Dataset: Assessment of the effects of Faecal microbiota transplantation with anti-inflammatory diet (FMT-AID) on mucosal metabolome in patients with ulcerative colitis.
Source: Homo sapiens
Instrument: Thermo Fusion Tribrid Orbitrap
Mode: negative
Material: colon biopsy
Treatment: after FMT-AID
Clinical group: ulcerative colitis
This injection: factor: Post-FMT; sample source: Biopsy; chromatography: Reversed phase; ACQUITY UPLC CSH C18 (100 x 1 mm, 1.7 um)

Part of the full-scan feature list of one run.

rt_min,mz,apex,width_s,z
8.75,268.9548,8.6e3,73,-
8.75,389.1819,8.0e3,21,-
8.75,203.0866,7.0e3,27,-
8.75,354.9574,5.5e3,12,-
8.78,452.9230,2.3e4,76,-
8.78,322.8869,2.1e4,108,-
8.78,260.9023,1.3e4,98,-
8.78,213.9639,1.2e4,105,-
8.78,172.9579,1.1e4,101,-
8.78,379.9220,1.0e4,48,-
8.78,343.2127,9.7e3,23,-
8.78,116.9307,9.6e3,21,-
8.78,246.0625,9.1e3,52,-
8.78,156.9964,7.7e3,14,-
8.81,223.0955,6.2e4,9,-
8.81,146.9385,4.8e4,89,-
8.81,422.1824,3.4e4,7,-
8.81,258.9160,3.2e4,69,-
8.81,508.8766,2.0e4,103,-
8.81,408.2161,1.5e4,28,-
8.81,368.8898,1.4e4,73,-
8.81,286.9699,1.1e4,299,-
8.81,207.9676,9.4e3,96,-
8.81,174.9606,8.7e3,27,-
8.81,388.8740,7.4e3,28,-
8.84,349.2022,9.2e4,7,-
8.84,140.9860,6.6e4,208,-
8.84,246.0750,3.5e4,73,-
8.84,265.1083,2.4e4,14,-
8.84,189.9315,2.3e4,119,-
8.84,320.8865,1.5e4,82,-
8.84,253.1447,1.2e4,16,-
8.84,259.1553,1.0e4,23,-
8.84,273.1346,9.8e3,23,-
8.84,225.0703,8.3e3,7,-
8.84,362.9410,8.0e3,11,-
8.84,101.9413,7.6e3,25,-
8.84,262.0699,7.5e3,16,-
8.87,102.9566,6.1e4,322,-
8.87,185.1183,2.6e4,12,-
8.87,129.9362,2.6e4,87,-
8.87,442.1907,1.8e4,44,-
8.87,232.9148,1.8e4,266,-
8.87,233.0573,1.6e4,119,-
8.87,458.8618,1.3e4,60,-
8.87,246.9366,8.9e3,208,-
8.87,102.9377,8.3e3,41,-
8.90,248.9805,9.4e4,12,-
8.90,328.9039,3.7e4,75,-
8.90,173.9261,3.6e4,87,-
8.90,514.8935,2.7e4,84,-
8.90,104.9537,2.5e4,304,-
8.90,326.9035,2.4e4,77,-
8.90,303.1815,1.5e4,7,-
8.90,288.9367,1.0e4,28,-
8.90,409.2239,9.2e3,12,-
8.90,243.1603,8.7e3,37,-
8.90,436.8773,7.9e3,43,-
8.90,159.9792,7.9e3,60,-
8.93,316.9481,9.6e4,91,-
8.93,223.0977,7.8e4,9,-
8.93,313.1148,4.7e4,7,-
8.93,384.9355,4.7e4,59,-
8.93,239.1290,3.5e4,9,-
8.93,378.2036,3.0e4,7,-
8.93,396.8913,2.3e4,62,-
8.93,238.9318,2.1e4,71,-
8.93,541.2659,1.6e4,11,-
8.93,582.8810,1.2e4,50,-
8.93,232.9928,1.2e4,59,-
8.93,464.8786,9.9e3,57,-
8.93,323.1249,8.4e3,46,-
8.93,392.8699,8.2e3,27,-
8.93,130.9835,7.4e3,62,-
8.96,407.2077,9.5e4,7,-
8.96,446.9061,4.9e4,84,-
8.96,385.1871,3.0e4,7,-
8.96,240.0515,3.0e4,14,-
8.96,316.2131,2.2e4,21,-
8.96,302.1976,2.0e4,9,-
8.96,339.1815,2.0e4,7,-
8.96,330.8993,1.4e4,59,-
8.96,257.1396,1.3e4,64,-
8.96,429.1954,1.2e4,37,-
8.96,112.9879,1.2e4,20,-
8.96,398.8868,1.2e4,43,-
8.96,159.9468,9.8e3,62,-
8.99,91.0131,4.1e4,37,-
8.99,154.9904,3.7e4,7,-
8.99,213.1133,2.4e4,21,-
8.99,257.0491,2.3e4,69,-
8.99,262.9119,1.8e4,68,-
8.99,183.1026,1.8e4,25,-
8.99,209.1184,1.6e4,7,-
8.99,148.9389,1.3e4,126,-
8.99,181.0636,1.0e4,82,-
8.99,142.9288,8.2e3,18,-
9.02,231.9318,9.3e4,246,-
9.02,166.0509,3.3e4,14,-
9.02,376.2343,3.1e4,7,-
